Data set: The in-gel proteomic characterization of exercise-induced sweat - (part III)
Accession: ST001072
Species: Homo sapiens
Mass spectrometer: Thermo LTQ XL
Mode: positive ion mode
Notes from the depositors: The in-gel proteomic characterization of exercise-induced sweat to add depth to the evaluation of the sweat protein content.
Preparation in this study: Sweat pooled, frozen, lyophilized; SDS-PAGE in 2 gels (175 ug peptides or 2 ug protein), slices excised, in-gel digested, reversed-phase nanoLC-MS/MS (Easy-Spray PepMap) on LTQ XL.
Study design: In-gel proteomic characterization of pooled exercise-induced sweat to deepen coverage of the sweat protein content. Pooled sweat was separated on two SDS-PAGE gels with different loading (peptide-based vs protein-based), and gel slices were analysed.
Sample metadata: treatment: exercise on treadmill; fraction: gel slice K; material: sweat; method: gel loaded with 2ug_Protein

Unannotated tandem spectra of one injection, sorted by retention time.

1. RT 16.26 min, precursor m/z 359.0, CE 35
dominant, > 40 %: [341.0	350.4]
intermediate, 10–40 %: [329.3	270.1	269.1	342.0]
minor, ≤ 10 %: [349.6	271.1	358.8	327.0	175.2	324.2	323.0	268.0	343.0	337.8	288.2	287.5	286.6	265.0]

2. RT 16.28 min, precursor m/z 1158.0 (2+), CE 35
dominant, > 40 %: [1136.9]
intermediate, 10–40 %: [1128.0	1140.8	1588.9	684.4]
minor, ≤ 10 %: [1589.9	1139.9	1118.7	1132.0	1043.9	1588.3	1025.0	969.8]

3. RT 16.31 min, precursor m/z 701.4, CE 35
dominant, > 40 %: [683.4]
intermediate, 10–40 %: [641.5	545.4]
minor, ≤ 10 %: [640.8	684.4	572.4	526.4	544.5	586.9	430.3	657.4]

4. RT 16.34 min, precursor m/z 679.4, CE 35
dominant, > 40 %: [662.5]
intermediate, 10–40 %: [497.4	661.6	226.1	645.4	619.4	463.3	523.4]
minor, ≤ 10 %: [487.3	522.4	272.3	644.7	505.4	394.2	660.5	480.4	617.5	212.1	618.6	366.4	585.0	255.2	633.5	564.8	437.4	582.5	548.5	479.6]

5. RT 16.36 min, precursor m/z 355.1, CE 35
dominant, > 40 %: [267.0]
intermediate, 10–40 %: [284.9]
minor, ≤ 10 %: [339.2	337.1	346.0	269.0]

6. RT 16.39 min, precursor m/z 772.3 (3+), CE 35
dominant, > 40 %: [760.7	754.8	879.6	718.8]
intermediate, 10–40 %: [758.2	735.6	678.4	1085.7	710.5	1085.0	751.9	753.9	658.1	755.7	1076.0	948.8	822.6	709.8	701.6	747.4	637.4	520.4	719.5	880.7	700.8	738.4	1067.3	736.5]

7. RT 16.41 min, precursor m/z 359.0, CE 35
dominant, > 40 %: [341.0]
intermediate, 10–40 %: [350.4	329.3	270.1	269.1]
minor, ≤ 10 %: [342.1	349.6	268.2	271.0	327.1	175.0	358.9	324.2	287.8	286.7	323.2	264.9	337.7	315.1]

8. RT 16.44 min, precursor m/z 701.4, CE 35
dominant, > 40 %: [683.5	641.4]
intermediate, 10–40 %: [682.8	545.5]
minor, ≤ 10 %: [572.3	684.4	586.9	526.3	544.5	640.3	606.9	430.3	565.1]

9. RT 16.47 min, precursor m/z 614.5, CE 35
dominant, > 40 %: [468.4	596.5	486.4]
intermediate, 10–40 %: [355.3	337.3	450.4	373.5	440.5]
minor, ≤ 10 %: [197.1	242.3	327.4	224.1	260.2	338.3	227.1	451.4	597.4	320.3	372.8	604.8	423.3	225.1	214.2]

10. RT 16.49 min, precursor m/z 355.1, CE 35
dominant, > 40 %: [267.0]
intermediate, 10–40 %: [284.9	337.3]
minor, ≤ 10 %: [336.7	339.1	224.2	345.7	269.0]

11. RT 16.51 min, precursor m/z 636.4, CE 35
dominant, > 40 %: [508.5]
intermediate, 10–40 %: [395.3]
minor, ≤ 10 %: [618.6	462.5	490.4]

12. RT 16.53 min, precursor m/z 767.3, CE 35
dominant, > 40 %: [749.5	652.6]
intermediate, 10–40 %: [748.6	653.4	668.5	706.3	536.4	468.4	752.4	703.5	639.5	411.4	707.4]
minor, ≤ 10 %: [731.5	746.5	758.1	744.3	745.3	723.4	621.4	747.5	451.2	638.4	722.2	737.3	730.6	604.6	672.9]

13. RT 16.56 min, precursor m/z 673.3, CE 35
dominant, > 40 %: [654.7	655.6	613.5	491.4	559.1]
intermediate, 10–40 %: [663.9	612.8	663.1	629.5	579.1	651.1	515.2	526.5	653.3	628.3	553.4	652.3]
minor, ≤ 10 %: [630.6	637.4	543.6	611.7	656.4	664.9	640.2	584.6	575.8	634.3	578.0]

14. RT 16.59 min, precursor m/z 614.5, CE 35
dominant, > 40 %: [468.4	596.5	486.4]
intermediate, 10–40 %: [355.2	450.4	373.2	440.4	337.3]
minor, ≤ 10 %: [197.1	338.2	242.3	327.4	224.2	451.4	260.3	227.0	320.3	597.6	225.2	340.3	199.3]

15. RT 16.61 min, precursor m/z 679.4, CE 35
dominant, > 40 %: [662.6]
intermediate, 10–40 %: [661.7	497.4	645.5	226.2	619.5	463.3	523.4]
minor, ≤ 10 %: [487.4	272.2	394.2	505.4	522.4	660.2	480.3	212.1	644.4	617.5	618.7	660.8	585.0	366.3	255.2	633.4	550.2	548.4	601.6	437.4]

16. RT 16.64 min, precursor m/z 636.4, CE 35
dominant, > 40 %: [508.5]
intermediate, 10–40 %: [395.3]
minor, ≤ 10 %: [618.5	462.4	349.3]

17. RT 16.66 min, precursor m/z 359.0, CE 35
dominant, > 40 %: [341.0]
intermediate, 10–40 %: [350.1	329.2	270.0	269.1	175.2	350.8	342.1]
minor, ≤ 10 %: [358.9	271.0	324.3	329.9	268.1	287.9	327.1	265.0	286.9	323.2	342.9]

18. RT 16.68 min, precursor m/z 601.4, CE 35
dominant, > 40 %: [583.5	431.3]
intermediate, 10–40 %: [582.9	370.3	541.4	299.1	591.9	427.3	398.3	437.4	487.2	566.6	353.2	581.9	565.7	410.3	204.2	374.3	317.2	455.5	544.0	592.7	356.3	507.0	564.8	570.2]
minor, ≤ 10 %: [339.2	581.0]

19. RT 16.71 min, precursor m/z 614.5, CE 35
dominant, > 40 %: [468.4	596.4	486.5]
intermediate, 10–40 %: [355.3	373.3	450.4	440.4	337.3]
minor, ≤ 10 %: [197.2	485.9	242.2	224.2	338.3	327.3	227.2	451.4	260.3	320.3	597.5	605.1]

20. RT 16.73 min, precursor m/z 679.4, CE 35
dominant, > 40 %: [662.6]
intermediate, 10–40 %: [661.7	497.5	645.5	226.2	619.5	463.5	523.4]
minor, ≤ 10 %: [487.5	272.3	394.3	660.6	522.4	505.4	480.5	617.6	212.1	255.2	366.3	644.5	254.1	601.5	437.5	582.6	562.4	550.2	633.6]

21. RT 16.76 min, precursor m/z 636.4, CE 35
dominant, > 40 %: [508.5]
intermediate, 10–40 %: [395.3]
minor, ≤ 10 %: [618.7	462.5]

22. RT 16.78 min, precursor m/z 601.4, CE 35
dominant, > 40 %: [583.6	431.4]
intermediate, 10–40 %: [370.4	541.2	582.6	398.3	299.1	592.1	566.5	486.9	427.3	437.3	353.3	455.4	410.2	374.3	317.4	204.1	565.9	591.2]
minor, ≤ 10 %: [356.3	271.2	506.9	543.4	581.4	413.3	544.4	565.1]

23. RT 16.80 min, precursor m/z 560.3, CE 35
dominant, > 40 %: [499.4]
intermediate, 10–40 %: [500.4	275.2	542.6	440.3]
minor, ≤ 10 %: [541.3	517.4	542.0	479.3	368.2	390.3	414.3	386.2	525.4	539.2	550.8	441.4	219.2	524.5	369.2	301.1	428.2	312.2	303.1	521.5	480.4	286.1	540.3]

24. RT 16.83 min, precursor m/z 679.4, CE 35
dominant, > 40 %: [662.6]
intermediate, 10–40 %: [497.4	661.8	226.2	645.6	463.3	523.4	619.6]
minor, ≤ 10 %: [660.6	487.4	394.3	522.3	272.2	212.1	505.4	644.8	480.3	617.5	618.8	255.1	366.3	601.5	562.5	437.4	548.4	643.5	254.1	390.4]

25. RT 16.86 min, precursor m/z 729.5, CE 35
dominant, > 40 %: [601.5	711.6	526.5]
intermediate, 10–40 %: [583.4	710.9	530.5	431.5	712.6]
minor, ≤ 10 %: [565.4	413.4	299.3	508.5	356.3	498.5	690.5	693.6	398.3	692.9	327.1	614.8	374.3	370.4	281.1	694.7	717.3	512.4	668.5	669.3]

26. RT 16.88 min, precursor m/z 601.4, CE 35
dominant, > 40 %: [431.4	583.5	370.2]
intermediate, 10–40 %: [299.1	398.4	566.4	582.7	437.3	541.3	592.1	353.1	427.2	565.2	204.1	374.3	356.3	581.2	455.3	317.2	410.3	487.0	591.1	570.7]
minor, ≤ 10 %: [239.2	544.6	530.4	586.8	339.4]

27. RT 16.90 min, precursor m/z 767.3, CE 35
dominant, > 40 %: [749.6	748.9	653.4	652.5]
intermediate, 10–40 %: [706.4	536.4	707.4	468.3	639.4	731.4	757.9	411.3	747.7	621.4	668.5	744.8	745.8	724.3	750.5]
minor, ≤ 10 %: [736.1	746.6	723.4	754.6	705.6	703.7	755.2	631.0	730.5]

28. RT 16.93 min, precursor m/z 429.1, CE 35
dominant, > 40 %: [341.1]
intermediate, 10–40 %: [293.1	358.6	410.3]
minor, ≤ 10 %: [411.1	318.9	315.2	335.0	419.4	400.3	401.3	420.2]

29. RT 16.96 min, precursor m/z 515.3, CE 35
dominant, > 40 %: [498.4	481.4	257.3	175.1	480.4	242.1]
intermediate, 10–40 %: [497.4	341.2	274.3	225.2	271.2	367.3	385.3	368.4]
minor, ≤ 10 %: [158.1	256.6	382.3	214.1	402.3	325.2	463.4	324.2	473.3	208.1	323.3	420.5	469.4	224.5]

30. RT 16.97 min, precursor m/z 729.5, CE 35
dominant, > 40 %: [711.7	601.5	526.5	711.0]
intermediate, 10–40 %: [583.4	530.5	431.4	600.9	693.5	508.4	413.4]
minor, ≤ 10 %: [565.5	299.2	614.9	712.8	685.4	327.2	498.5	669.3	356.4	427.2	707.5	398.4	668.2	709.4	690.3	714.1	455.3]

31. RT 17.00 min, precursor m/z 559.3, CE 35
dominant, > 40 %: [499.3]
intermediate, 10–40 %: [500.4	542.4	275.2	440.3]
minor, ≤ 10 %: [517.3	541.5	525.4	390.3	386.2	479.4	414.3	524.3	540.9	368.1	441.4	219.1	539.3	543.3	369.2	318.2	428.3	312.2	550.7	301.0	518.4	303.2	521.3]

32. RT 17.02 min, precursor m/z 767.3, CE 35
dominant, > 40 %: [749.5]
intermediate, 10–40 %: [653.6	652.6	706.3	748.5	639.6	707.3	746.4	468.5	536.4	411.4]
minor, ≤ 10 %: [731.4	754.8	736.6	668.5	451.3	723.6	758.3	703.5	732.4	702.4	745.5	750.6	747.6	638.5	524.3	757.3	730.4]

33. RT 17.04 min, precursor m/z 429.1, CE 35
dominant, > 40 %: [341.1]
intermediate, 10–40 %: [293.1	358.7]
minor, ≤ 10 %: [411.1	410.3	318.9	315.0	419.5	400.3	420.4	357.8	398.4	335.1]

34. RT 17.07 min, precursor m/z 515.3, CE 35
dominant, > 40 %: [498.4	257.1	481.4	480.4	175.1	242.2]
intermediate, 10–40 %: [497.4	341.2	274.2	225.0	367.3	271.2	385.3]
minor, ≤ 10 %: [368.2	158.1	382.3	463.4	402.3	214.1	473.4	324.2	496.8	325.2	208.0	420.3	323.2	384.4	240.2]

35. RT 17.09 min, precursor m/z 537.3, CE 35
dominant, > 40 %: [519.4]
intermediate, 10–40 %: [477.4	381.3]
minor, ≤ 10 %: [476.8	520.4]

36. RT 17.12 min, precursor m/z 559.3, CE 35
dominant, > 40 %: [499.4]
intermediate, 10–40 %: [541.3	440.4]
minor, ≤ 10 %: [479.3	517.6	549.7	542.4	428.3	464.9	219.1	539.4	303.2	445.0	550.7	521.3	524.3	481.4	258.2]

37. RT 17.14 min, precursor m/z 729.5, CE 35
dominant, > 40 %: [711.4	601.4]
intermediate, 10–40 %: [526.5	583.4	530.5	431.4	565.5]
minor, ≤ 10 %: [712.7	413.4	508.3	498.5	299.1	669.3	398.4	614.8	427.4	374.4	600.3	356.4	281.2	370.3	690.5	684.3	693.1	693.8	327.0	455.3	512.6]

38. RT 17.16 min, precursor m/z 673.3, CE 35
dominant, > 40 %: [613.3	655.5	559.5	654.5	491.4]
intermediate, 10–40 %: [663.5	558.8	664.4	579.1	490.8	651.6	612.3	553.3	656.6	595.4	650.9	629.2	637.4]
minor, ≤ 10 %: [526.4	662.1	627.6	640.5	518.6	544.0	578.5	638.4	636.5	537.0]

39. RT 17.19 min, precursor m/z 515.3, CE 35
dominant, > 40 %: [498.4	257.2	481.4	175.1	242.1	480.5]
intermediate, 10–40 %: [497.3	341.2	274.2	225.1	367.2	368.2	385.3	271.3]
minor, ≤ 10 %: [158.1	214.1	479.8	382.3	463.3	402.3	325.3	420.2	324.3	473.4	256.2	323.4	208.2	306.1]

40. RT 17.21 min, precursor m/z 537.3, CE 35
dominant, > 40 %: [519.4	477.3]
intermediate, 10–40 %: [381.3	518.8]
minor, ≤ 10 %: [520.4	478.3	282.2]

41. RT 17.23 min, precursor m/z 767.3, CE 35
dominant, > 40 %: [749.5	653.3	748.5]
intermediate, 10–40 %: [706.4	536.3	707.4	639.4	668.5	468.3	652.3	750.6	703.7]
minor, ≤ 10 %: [722.5	723.4	736.8	731.4	746.4	638.5	732.4	730.3	745.4	754.8	411.4	757.8	744.1	725.5	451.3	743.2]

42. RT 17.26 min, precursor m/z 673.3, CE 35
dominant, > 40 %: [654.7	559.3	655.5	613.4	491.3]
intermediate, 10–40 %: [612.6	663.6	656.4	650.8	642.3	651.8	626.8	629.5	575.4	637.4	579.0	543.5	658.5	664.7	638.4	628.7	641.5	611.6]
minor, ≤ 10 %: [515.3	643.3	631.6	519.1	653.3]

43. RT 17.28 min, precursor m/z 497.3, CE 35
dominant, > 40 %: [272.2	480.3	255.2	479.3	478.5]
intermediate, 10–40 %: [212.1	254.2	488.5	305.4	487.7	175.2	226.1	400.4	382.7	403.0	463.3	394.3	485.0	437.4	366.2	462.4	461.3]
minor, ≤ 10 %: [467.5	453.1	469.5	393.3	323.3	440.0]

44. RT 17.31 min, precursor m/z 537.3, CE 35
dominant, > 40 %: [519.3	477.4]
intermediate, 10–40 %: [381.2]
minor, ≤ 10 %: [520.4	478.4]

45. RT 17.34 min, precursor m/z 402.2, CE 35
dominant, > 40 %: [384.4]
intermediate, 10–40 %: [385.4	383.8	175.1	367.3]
minor, ≤ 10 %: [387.1	365.4	366.4	386.1	348.4	368.3	393.2	324.2	176.2	325.2	158.2	297.3	392.4	210.1	352.5	227.2	393.8]

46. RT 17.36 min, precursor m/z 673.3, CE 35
dominant, > 40 %: [655.5	559.3	613.3	654.8	491.4]
intermediate, 10–40 %: [612.7	654.0	650.6	656.4	663.7	637.3	664.5	629.5	558.5	575.4	578.8	641.6	642.6	594.5	493.3	630.7	553.4	627.5	626.7]
minor, ≤ 10 %: [640.1	638.4	635.0	621.4]

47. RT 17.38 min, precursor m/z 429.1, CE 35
dominant, > 40 %: [341.1]
intermediate, 10–40 %: [293.1]
minor, ≤ 10 %: [410.3	411.2	358.2	319.1	359.0	315.2	400.4	420.1	419.2	314.6	335.1	208.9]

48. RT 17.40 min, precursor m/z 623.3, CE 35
dominant, > 40 %: [495.4]
minor, ≤ 10 %: [604.7	605.5	613.6	588.3	559.3	612.0	392.4]

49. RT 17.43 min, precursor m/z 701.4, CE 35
dominant, > 40 %: [683.5]
intermediate, 10–40 %: [641.5	545.4]
minor, ≤ 10 %: [684.6	572.4	430.3	640.2	544.4]

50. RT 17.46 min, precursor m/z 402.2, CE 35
dominant, > 40 %: [384.4]
intermediate, 10–40 %: [385.4	383.7	175.1	367.3]
minor, ≤ 10 %: [365.4	366.5	387.1	386.2	348.3	368.3	324.3	393.4	158.1	325.3	210.2	392.5	176.2	323.1	297.3]

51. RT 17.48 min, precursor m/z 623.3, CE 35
dominant, > 40 %: [495.3]
minor, ≤ 10 %: [605.5	604.5	613.2	588.3	460.2	614.2]
